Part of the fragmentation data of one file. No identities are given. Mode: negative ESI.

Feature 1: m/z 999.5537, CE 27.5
m/z,rel_int
71.0125,0.124
89.0232,0.095
96.9587,0.049
101.0232,0.086
111.0803,0.094
113.0234,0.048
125.0233,0.046
197.1177,0.479
211.1333,0.070
291.1967,0.233
309.2072,1.000
310.2116,0.056
397.1345,0.210
415.1462,0.125

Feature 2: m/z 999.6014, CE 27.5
m/z,rel_int
71.0126,0.097
78.9575,0.068
89.0231,0.056
96.9589,0.281
99.9246,0.191
101.0230,0.063
116.9275,1.000
117.9277,0.098
152.9948,0.082
209.1185,0.099
244.9699,0.051
255.2322,0.437
277.2174,0.114
309.2068,0.090
367.2534,0.058
387.7875,0.051
483.2715,0.332

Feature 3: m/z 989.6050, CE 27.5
m/z,rel_int
71.0125,0.067
89.0232,0.066
101.0232,0.059
279.2329,0.203
293.2122,0.062
311.2227,1.000
312.2262,0.065
397.1349,0.298
415.1456,0.101

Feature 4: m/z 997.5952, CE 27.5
m/z,rel_int
71.0126,0.524
73.0283,0.070
87.0077,0.063
89.0233,0.162
97.0282,0.107
101.0233,0.192
109.0648,0.237
113.0231,0.086
119.0338,0.053
125.0234,0.103
161.0444,0.053
163.1121,0.094
181.1228,0.069
199.0965,0.098
207.1021,0.327
225.1129,0.131
235.0818,0.105
255.2327,0.545
397.1348,1.000
398.1373,0.053
415.1456,0.314
653.3752,0.079

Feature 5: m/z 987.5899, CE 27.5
m/z,rel_int
71.0126,0.088
89.0232,0.072
101.0233,0.069
171.1019,0.076
197.1178,0.048
211.1335,0.100
235.0820,0.045
277.2173,0.212
293.2123,0.081
311.2228,1.000
312.2264,0.070
397.1351,0.339
415.1457,0.127

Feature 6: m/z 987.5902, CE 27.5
m/z,rel_int
71.0125,0.247
85.0282,0.050
87.0073,0.044
89.0231,0.204
101.0232,0.180
113.0234,0.081
119.0340,0.064
123.0806,0.046
125.0233,0.088
125.0962,0.058
155.1068,0.128
161.0448,0.049
171.1018,0.266
179.0550,0.046
185.1176,0.208
235.0822,0.103
279.2328,0.724
291.1965,0.111
305.0877,0.041
309.2069,0.404
397.1349,1.000
415.1455,0.342

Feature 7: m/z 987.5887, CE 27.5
m/z,rel_int
69.9511,0.121
71.0125,0.112
89.0231,0.084
101.0230,0.062
116.9274,0.052
127.1115,0.057
139.1114,0.051
171.1016,0.313
185.1177,0.059
201.1119,0.064
211.1330,0.054
277.2173,0.209
293.2120,0.079
311.2228,1.000
312.2264,0.106
397.1349,0.311
415.1451,0.104

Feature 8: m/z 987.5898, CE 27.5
m/z,rel_int
71.0126,0.230
83.0490,0.088
85.0282,0.060
87.0076,0.058
89.0232,0.191
101.0232,0.183
113.0233,0.100
119.0339,0.064
125.0234,0.086
137.0962,0.180
155.1069,0.172
161.0443,0.051
171.1019,0.197
193.1227,0.067
235.0819,0.099
279.2329,0.625
291.1966,0.302
305.0880,0.048
309.2071,0.819
397.1352,1.000
398.1382,0.059
415.1459,0.319

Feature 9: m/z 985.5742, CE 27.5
m/z,rel_int
71.0125,0.062
89.0232,0.060
101.0233,0.047
277.2172,0.145
291.1967,0.101
309.2070,1.000
310.2105,0.068
397.1349,0.250
415.1458,0.084

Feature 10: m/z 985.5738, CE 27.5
m/z,rel_int
71.0125,0.260
83.0490,0.089
85.0281,0.067
87.0075,0.048
89.0232,0.210
101.0232,0.202
113.0233,0.102
119.0339,0.057
125.0232,0.089
137.0961,0.172
143.0338,0.042
155.1068,0.136
161.0448,0.052
171.1017,0.203
179.0552,0.049
235.0817,0.101
277.2172,0.580
291.1967,0.171
309.2070,0.611
397.1351,1.000
398.1380,0.054
415.1458,0.348

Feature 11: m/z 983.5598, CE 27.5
m/z,rel_int
171.1018,0.043
199.0971,0.047
211.1334,0.072
291.1969,0.096
309.2072,1.000
310.2107,0.043

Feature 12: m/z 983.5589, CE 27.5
m/z,rel_int
71.0126,0.235
83.0126,0.066
85.0282,0.053
89.0232,0.202
97.0283,0.056
101.0232,0.190
113.0233,0.097
119.0339,0.054
125.0233,0.083
125.0962,0.060
161.0445,0.050
163.1121,0.058
185.1174,0.056
209.1178,0.251
235.0821,0.111
245.1909,0.109
277.2173,0.581
289.1811,0.326
307.1917,0.276
397.1351,1.000
398.1385,0.056
415.1457,0.341

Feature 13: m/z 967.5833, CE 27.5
m/z,rel_int
71.0125,0.047
257.0703,0.061
309.2069,0.072
310.0741,0.093
333.1027,0.070
411.1696,0.069
439.1653,0.085
440.1734,0.046
461.1866,0.105
479.1957,0.134
530.2553,0.070
547.2575,0.046
548.2668,1.000
549.2690,0.070
562.2827,0.047
657.3688,0.849
658.3715,0.118

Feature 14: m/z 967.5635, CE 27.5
m/z,rel_int
71.0126,0.226
73.0283,0.046
85.0282,0.054
87.0076,0.057
89.0232,0.226
97.0284,0.048
101.0233,0.210
113.0233,0.097
119.0341,0.061
125.0233,0.084
161.0446,0.048
165.1276,0.102
179.0555,0.046
235.0821,0.095
247.2066,0.047
277.2173,0.581
291.1967,0.341
305.0879,0.043
397.1351,1.000
398.1378,0.053
415.1459,0.347

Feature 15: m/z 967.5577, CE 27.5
m/z,rel_int
78.9578,0.087
152.9949,0.138
255.2328,1.000
256.2360,0.054
293.2123,0.278
397.1363,0.055
483.2730,0.702
484.2763,0.049

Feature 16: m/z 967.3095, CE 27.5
m/z,rel_int
71.0126,0.063
93.0333,0.041
99.0076,0.044
113.0235,0.051
119.0492,0.832
121.0286,0.051
176.0831,0.055
179.0699,0.041
204.0787,0.239
205.0859,0.053
219.1022,1.000
220.1057,0.041
245.1160,0.044
339.1601,0.202
455.1575,0.106
615.2441,0.168
633.2549,0.113
657.2577,0.129
675.2656,0.432
676.2707,0.065

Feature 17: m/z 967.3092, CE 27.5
m/z,rel_int
71.0126,0.124
93.0333,0.066
119.0492,0.725
125.0231,0.074
176.0834,0.072
203.0708,0.077
204.0784,0.227
205.0865,0.314
216.0781,0.064
217.0864,0.637
218.0925,0.091
219.1022,1.000
323.1286,0.411
338.1526,0.229
339.1605,0.134
555.2097,0.293
615.2439,0.415
616.2476,0.065
633.2554,0.248
657.2547,0.220
675.2653,0.624
676.2650,0.111

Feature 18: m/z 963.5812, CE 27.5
m/z,rel_int
78.9578,0.077
152.9953,0.051
245.0427,0.067
279.2329,1.000
280.2361,0.046
447.2519,0.347
481.2569,0.100

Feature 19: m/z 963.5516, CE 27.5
m/z,rel_int
71.0125,0.100
73.0282,0.040
87.0076,0.041
89.0232,0.136
101.0234,0.102
113.0235,0.074
125.0234,0.045
161.0451,0.051
183.1383,0.085
211.1335,1.000
235.0825,0.048
279.2330,0.513
379.1230,0.098
397.1351,0.378
415.1454,0.066
591.2636,0.097
609.2751,0.101

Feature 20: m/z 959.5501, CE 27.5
m/z,rel_int
78.9578,0.047
185.0214,0.040
277.2172,1.000
278.2205,0.064
445.2362,0.405

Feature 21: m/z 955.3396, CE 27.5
m/z,rel_int
117.0336,0.086
119.0492,1.000
145.0286,0.098
149.0235,0.059
150.0315,0.170
151.0395,0.045
163.0392,0.385
165.0550,0.105
177.0549,0.151
179.0704,0.044
181.0501,0.056
757.2504,0.058
759.2635,0.059
813.2756,0.047
907.3156,0.044

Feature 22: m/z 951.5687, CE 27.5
m/z,rel_int
69.0333,0.086
71.0125,0.055
96.9591,0.059
119.0854,0.084
137.0963,0.412
171.1019,1.000
201.1122,0.055
209.1177,0.066
211.1334,0.822
212.1371,0.053
220.1471,0.057
221.1537,0.125
236.1051,0.062
291.1970,0.069
309.2069,0.893
310.2102,0.064
381.1561,0.058
446.1618,0.080
447.2235,0.110
584.2664,0.072
623.3437,0.070
641.3387,0.109

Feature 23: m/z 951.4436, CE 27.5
m/z,rel_int
71.0126,0.386
73.0282,0.093
83.0127,0.052
85.0283,0.139
89.0232,0.223
101.0232,0.273
113.0233,0.162
119.0339,0.071
161.0446,0.099
371.2071,0.179
389.2181,0.451
431.2284,1.000
432.2316,0.067

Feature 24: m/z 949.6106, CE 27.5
m/z,rel_int
71.0126,0.189
87.0074,0.042
89.0232,0.168
101.0232,0.150
113.0234,0.071
119.0340,0.051
125.0233,0.074
195.1384,0.150
235.0820,0.090
255.2328,0.452
277.2173,0.159
295.2278,1.000
296.2313,0.060
397.1350,0.757
415.1455,0.213
653.3749,0.044

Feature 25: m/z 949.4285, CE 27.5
m/z,rel_int
71.0126,0.333
73.0281,0.101
83.0127,0.042
85.0282,0.082
89.0232,0.200
101.0232,0.244
113.0233,0.133
119.0339,0.088
143.0339,0.042
161.0448,0.100
225.1485,0.048
369.1917,0.316
387.2026,0.344
389.2186,0.092
429.2130,1.000
430.2178,0.074
431.2287,0.265

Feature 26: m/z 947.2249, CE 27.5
m/z,rel_int
85.0282,1.000
93.0333,0.173
109.0283,0.184
111.0078,0.347
119.0491,0.145
123.0442,0.266
125.0233,0.879
129.0184,0.329
137.0236,0.219
161.0233,0.274
163.0391,0.155
173.0448,0.175
177.0183,0.302
191.0553,0.996
205.0344,0.383
223.0455,0.586
289.0719,0.515
369.0827,0.563
407.0773,0.502
425.0880,0.525
451.1037,0.127
577.1355,0.307

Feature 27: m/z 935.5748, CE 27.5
m/z,rel_int
293.2122,0.056
311.2227,1.000
312.2266,0.066

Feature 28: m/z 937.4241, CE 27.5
m/z,rel_int
495.1681,0.076
551.1939,0.235
552.1956,0.041
627.2096,1.000
628.2130,0.217
629.2092,0.113

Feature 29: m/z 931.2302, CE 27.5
m/z,rel_int
85.0282,0.072
125.0234,0.044
191.0554,1.000
353.0876,0.183

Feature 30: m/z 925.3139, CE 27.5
m/z,rel_int
109.0284,0.228
123.0442,0.111
133.0286,0.055
151.0389,0.074
161.0237,0.076
162.0307,0.049
177.0186,0.329
189.0187,0.354
190.0266,0.132
191.0343,0.054
216.0057,0.056
217.0137,0.241
219.0291,0.091
231.0296,0.059
281.0467,0.096
297.0766,0.048
299.0561,0.166
341.0665,0.934
342.0692,0.053
429.2119,0.046
451.1036,1.000
452.1068,0.086

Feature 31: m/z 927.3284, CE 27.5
m/z,rel_int
109.0284,0.154
123.0442,0.099
151.0391,0.052
161.0234,0.052
177.0185,0.170
189.0186,0.390
190.0260,0.093
191.0340,0.085
203.0341,0.057
216.0059,0.063
217.0137,0.325
219.0294,0.116
231.0295,0.096
341.0664,0.803
342.0703,0.071
451.1034,1.000
452.1062,0.090

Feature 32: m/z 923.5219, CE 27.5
m/z,rel_int
71.0126,0.149
85.0284,0.041
87.0075,0.047
89.0232,0.123
101.0232,0.161
113.0238,0.056
125.0239,0.048
165.1282,0.043
209.1178,1.000
227.1279,0.136
255.2325,0.570
256.2363,0.041
379.1243,0.151
397.1348,0.439
415.1457,0.070

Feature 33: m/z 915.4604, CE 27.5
m/z,rel_int
75.0074,0.180
85.0283,0.100
129.0184,1.000
135.0289,0.339
277.2170,0.066

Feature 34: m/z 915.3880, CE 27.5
m/z,rel_int
71.0126,0.481
73.0283,0.180
83.0125,0.096
85.0283,0.229
89.0231,0.090
95.0126,0.041
99.0076,0.160
101.0234,0.350
113.0235,0.230
125.0234,0.050
148.0521,0.704
161.0448,0.235
163.0756,0.634
191.0546,0.048
371.2074,0.325
413.2186,0.322
457.1717,1.000
458.1734,0.109

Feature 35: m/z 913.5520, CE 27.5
m/z,rel_int
71.0125,0.479
85.0282,0.073
87.0075,0.101
89.0232,0.423
101.0232,0.211
113.0233,0.228
119.0337,0.176
143.0343,0.061
161.0446,0.119
179.0554,0.192
277.2171,0.859
278.2207,0.186
293.2117,0.075
311.1716,0.067
311.2227,1.000
312.2263,0.051
323.0979,0.326
324.1018,0.053
341.1088,0.606
342.1117,0.080
343.1132,0.050
601.3232,0.185

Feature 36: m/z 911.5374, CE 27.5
m/z,rel_int
71.0125,0.449
83.0126,0.080
85.0282,0.099
87.0076,0.124
89.0232,0.486
101.0232,0.248
113.0233,0.205
119.0339,0.193
143.0339,0.075
161.0448,0.093
165.1277,0.044
179.0554,0.199
209.1178,0.171
277.2172,1.000
278.2212,0.079
291.1965,0.175
291.2329,0.050
309.2071,0.267
319.2281,0.049
323.0981,0.318
341.1088,0.663
601.3233,0.224

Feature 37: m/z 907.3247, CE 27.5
m/z,rel_int
71.0126,0.983
85.0282,0.165
89.0232,1.000
95.0128,0.080
101.0233,0.464
113.0234,0.394
119.0340,0.452
120.0116,0.082
143.0341,0.123
149.0237,0.082
150.0315,0.360
151.0393,0.081
161.0450,0.194
162.0313,0.388
165.0549,0.366
177.0551,0.170
179.0555,0.356
195.0666,0.189
339.1241,0.120
369.1356,0.137
531.1894,0.140
745.2704,0.168

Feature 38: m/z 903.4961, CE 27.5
m/z,rel_int
71.0126,0.264
85.0283,0.065
89.0232,0.112
97.0285,0.071
99.0076,0.134
101.0233,0.120
113.0234,0.055
125.0233,0.046
125.0962,0.065
163.1120,0.081
171.1019,0.100
181.1228,0.144
199.1334,0.151
207.1021,0.374
225.1130,0.584
243.1235,0.164
279.2328,0.381
397.1344,0.117
605.2466,0.053
623.2559,0.091
885.4849,0.177
903.4961,1.000

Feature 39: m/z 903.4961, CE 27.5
m/z,rel_int
71.0125,0.211
89.0231,0.129
97.0285,0.069
99.0074,0.115
101.0233,0.095
113.0234,0.078
125.0235,0.061
125.0965,0.053
163.1117,0.082
171.1017,0.128
181.1230,0.129
199.1331,0.078
201.1130,0.058
207.1020,0.243
209.1175,0.054
225.1128,0.365
243.1239,0.114
279.2329,0.557
397.1349,0.179
623.2590,0.054
885.4921,0.133
903.4966,1.000

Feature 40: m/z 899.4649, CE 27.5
m/z,rel_int
71.0125,0.422
72.9918,0.127
75.0074,0.425
85.0282,0.143
87.0075,0.280
89.0231,0.147
101.0233,0.149
113.0232,0.077
115.0026,0.402
171.1020,0.297
175.0240,0.671
197.1177,0.846
239.1275,0.093
241.1438,0.080
277.2173,0.997
278.2206,0.079
285.1348,0.117
779.4163,0.076
781.4380,0.591
782.4391,0.092
821.4299,0.112
899.4639,1.000

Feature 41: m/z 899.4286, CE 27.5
m/z,rel_int
71.0126,0.842
73.0282,0.221
83.0127,0.088
85.0283,0.381
87.0075,0.067
89.0231,0.258
93.0333,0.082
95.0126,0.060
99.0077,0.091
101.0232,0.522
113.0233,0.274
119.0341,0.084
125.0232,0.115
161.0448,0.206
179.0556,0.053
191.0552,0.061
323.0989,0.094
515.3019,0.115
677.3525,0.255
678.3564,0.059
839.4072,1.000
840.4125,0.279

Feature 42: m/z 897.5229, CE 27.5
m/z,rel_int
71.0126,0.473
87.0077,0.069
89.0232,0.112
101.0233,0.133
163.1121,0.095
171.1018,0.283
175.0244,0.079
197.1175,0.063
207.1029,0.092
209.1177,0.126
211.1333,0.092
245.1904,0.063
253.0931,0.210
255.2327,0.259
289.1804,0.418
291.1968,0.121
293.2116,0.119
307.1912,0.363
309.2077,0.251
311.2227,1.000
312.2260,0.067
397.1359,0.189

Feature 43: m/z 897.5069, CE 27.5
m/z,rel_int
71.0125,1.000
75.0075,0.081
85.0281,0.069
87.0076,0.091
89.0233,0.185
101.0232,0.166
109.0647,0.070
113.0232,0.092
125.0232,0.095
171.1019,0.461
197.1177,0.118
199.0970,0.078
201.1129,0.087
207.1018,0.116
225.1126,0.095
253.0921,0.075
255.2326,0.617
291.1956,0.226
309.2077,0.406
397.1348,0.325
415.1465,0.071
897.4990,0.126

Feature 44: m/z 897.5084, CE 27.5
m/z,rel_int
70.0158,0.136
71.0126,1.000
89.0234,0.175
97.0284,0.062
101.0233,0.224
109.0650,0.089
113.0234,0.090
119.0341,0.070
125.0233,0.069
141.0160,0.163
171.1019,0.487
179.0559,0.058
199.0970,0.121
201.1130,0.178
207.1026,0.246
225.1131,0.149
255.2325,0.895
256.2363,0.075
397.1352,0.412
415.1448,0.141
861.4841,0.114
897.5001,0.139

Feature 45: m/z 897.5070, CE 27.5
m/z,rel_int
71.0126,1.000
85.0283,0.053
87.0074,0.058
89.0232,0.141
97.0282,0.044
101.0233,0.163
113.0232,0.101
119.0337,0.041
125.0235,0.064
171.1017,0.543
199.0977,0.090
201.1129,0.094
207.1024,0.159
225.1129,0.083
255.2328,0.675
256.2363,0.052
379.1241,0.055
397.1353,0.336
415.1452,0.082
861.4847,0.056
897.5035,0.081

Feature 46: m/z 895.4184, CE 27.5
m/z,rel_int
71.0125,1.000
85.0284,0.095
88.9872,0.071
89.0232,0.209
97.0283,0.086
101.0233,0.170
109.0648,0.154
113.0236,0.070
125.0234,0.070
163.1122,0.097
171.1022,0.100
183.1381,0.109
207.1021,0.384
209.1178,0.107
211.1333,0.822
225.1130,0.298
227.1283,0.112
397.1344,0.307
401.2311,0.071
415.1451,0.083
799.3764,0.097
817.3823,0.204

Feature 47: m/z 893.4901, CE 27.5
m/z,rel_int
71.0127,0.058
83.0124,0.040
87.0076,0.040
89.0233,0.070
97.0646,0.064
101.0238,0.045
125.0962,0.082
163.1120,0.084
171.1017,0.048
185.1178,0.131
191.1434,0.121
207.1020,0.057
209.1181,0.208
245.1915,0.207
253.0930,0.127
255.2325,0.060
263.2015,0.044
289.1812,1.000
290.1832,0.051
307.1917,0.917
308.1951,0.065
893.4813,0.044

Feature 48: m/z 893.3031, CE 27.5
m/z,rel_int
88.9867,0.065
117.0335,0.200
119.0492,1.000
145.0286,0.530
163.0392,0.485
551.1923,0.046
893.3019,0.104

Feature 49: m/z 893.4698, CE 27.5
m/z,rel_int
71.0126,0.057
79.9561,0.062
80.9639,0.363
94.9796,0.097
152.9849,0.045
164.9855,0.080
225.0072,0.142
299.0445,0.061
577.2686,1.000
578.2719,0.136

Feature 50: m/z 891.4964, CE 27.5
m/z,rel_int
71.0126,0.147
87.0073,0.042
89.0232,0.124
101.0232,0.121
113.0234,0.074
125.0234,0.074
161.0448,0.045
171.1019,1.000
235.0819,0.057
279.2329,0.679
379.1248,0.147
397.1351,0.374
415.1443,0.074

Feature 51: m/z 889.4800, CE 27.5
m/z,rel_int
69.8941,0.058
71.0126,0.191
73.0282,0.041
87.0073,0.055
89.0233,0.137
101.0233,0.154
113.0234,0.095
125.0235,0.086
171.1019,1.000
172.1051,0.040
179.0549,0.044
235.0824,0.063
277.2173,0.743
278.2196,0.051
379.1243,0.177
397.1351,0.486
398.1388,0.041
415.1437,0.090

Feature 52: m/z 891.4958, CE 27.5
m/z,rel_int
71.0125,0.149
85.0283,0.043
87.0075,0.050
89.0232,0.136
101.0233,0.141
113.0234,0.062
125.0232,0.060
161.0445,0.044
171.1018,1.000
235.0820,0.054
279.2328,0.737
280.2354,0.054
379.1247,0.112
397.1349,0.414
415.1460,0.067

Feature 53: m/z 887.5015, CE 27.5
m/z,rel_int
61.9871,0.264
71.0126,0.276
80.9641,0.040
85.0284,0.054
87.0075,0.061
89.0231,0.183
99.0076,0.045
101.0235,0.142
113.0234,0.090
119.0332,0.040
125.0232,0.041
165.1276,0.070
183.1384,0.730
209.1177,0.114
221.0674,0.039
227.1287,0.067
279.2328,0.550
397.1347,0.192
415.1454,0.057
607.2612,0.041
625.2755,0.046
887.5012,1.000

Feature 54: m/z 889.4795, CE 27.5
m/z,rel_int
71.0126,0.161
85.0280,0.046
87.0077,0.048
89.0232,0.118
101.0232,0.145
113.0233,0.079
125.0235,0.072
161.0442,0.044
171.1019,1.000
179.0556,0.045
209.1178,0.041
235.0826,0.064
277.2173,0.499
379.1248,0.139
397.1353,0.390
415.1453,0.078
889.4785,0.042

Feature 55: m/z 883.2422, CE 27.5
m/z,rel_int
74.0235,0.164
116.0342,0.042
116.0495,0.061
117.0333,0.080
173.0231,0.045
175.0025,0.070
203.0821,0.175
245.0929,0.378
293.0456,1.000
294.0495,0.055
311.0552,0.068
413.0877,0.388
593.1511,0.756
594.1541,0.076

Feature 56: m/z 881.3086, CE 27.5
m/z,rel_int
71.0125,0.111
89.0231,0.043
99.0076,0.077
119.0492,0.766
121.0286,0.046
176.0835,0.072
179.0703,0.048
204.0786,0.235
205.0864,0.107
217.0864,0.205
219.1022,1.000
220.1053,0.063
323.1289,0.111
338.1526,0.065
339.1595,0.147
413.1454,0.094
513.1977,0.094
615.2454,0.247
633.2552,0.651
634.2615,0.094
675.2656,0.126
777.2937,0.047

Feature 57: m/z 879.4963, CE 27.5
m/z,rel_int
71.0126,0.275
89.0232,0.183
97.0284,0.075
99.0077,0.168
101.0233,0.184
113.0232,0.108
125.0232,0.055
125.0962,0.061
163.1122,0.105
171.1019,0.179
181.1227,0.168
199.1340,0.105
201.1130,0.061
207.1022,0.336
225.1128,0.497
243.1241,0.138
255.2328,0.843
256.2364,0.060
379.1230,0.054
397.1342,0.212
861.4896,0.160
879.4960,1.000

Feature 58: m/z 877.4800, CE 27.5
m/z,rel_int
69.0333,0.043
71.0125,0.139
85.0281,0.038
87.0076,0.035
89.0233,0.099
101.0231,0.100
113.0232,0.042
116.9277,0.149
119.0342,0.025
125.0237,0.028
171.1013,0.030
179.1075,0.044
197.1176,0.617
198.1210,0.033
221.0653,0.039
223.0978,0.038
241.1070,0.026
255.2327,0.382
256.2368,0.029
279.2338,0.027
397.1342,0.048
877.4799,1.000

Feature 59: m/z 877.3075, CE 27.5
m/z,rel_int
88.9869,0.047
117.0335,0.240
119.0492,1.000
121.0284,0.049
145.0286,0.568
146.0365,0.137
161.0602,0.054
162.0312,0.049
163.0392,0.480
164.0476,0.087
179.0710,0.083
219.0293,0.048
234.0528,0.046
535.1997,0.043
697.2281,0.092
731.2729,0.045
877.3078,0.231

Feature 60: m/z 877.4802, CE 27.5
m/z,rel_int
69.0333,0.059
71.0126,0.141
73.0281,0.019
85.0283,0.030
87.0075,0.032
89.0231,0.097
97.0280,0.026
101.0233,0.090
113.0232,0.037
116.9273,0.057
119.0340,0.024
151.1117,0.020
161.0964,0.037
179.1069,0.049
197.1177,0.328
255.2327,0.450
256.2351,0.024
397.1339,0.032
877.4802,1.000

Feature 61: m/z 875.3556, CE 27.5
m/z,rel_int
71.0125,0.397
73.0282,0.130
83.0126,0.054
85.0282,0.190
89.0232,0.094
99.0076,0.091
101.0232,0.257
113.0234,0.159
138.0678,0.046
153.0913,0.152
161.0447,0.137
225.1490,0.181
269.1031,0.268
311.1135,0.226
387.2029,0.067
519.2446,1.000
520.2485,0.099

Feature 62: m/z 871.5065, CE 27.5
m/z,rel_int
111.0805,0.092
125.0962,0.158
127.1118,0.064
137.0962,0.051
171.1019,0.084
201.1126,0.442
213.1126,0.321
289.1815,0.117
307.1913,0.247
325.2020,1.000
326.2050,0.077

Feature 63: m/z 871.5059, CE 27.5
m/z,rel_int
96.9590,0.042
113.0961,0.102
125.0962,0.066
127.1118,0.067
171.1019,0.053
201.1126,0.488
213.1127,0.283
291.1968,0.052
309.2072,0.077
327.2176,1.000
328.2212,0.068

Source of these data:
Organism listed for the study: Artocarpus heterophyllus
MS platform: Q Exactive
Study: Reference metabolome of Artocarpus heterophyllus, several tissues, redundant spectra removed
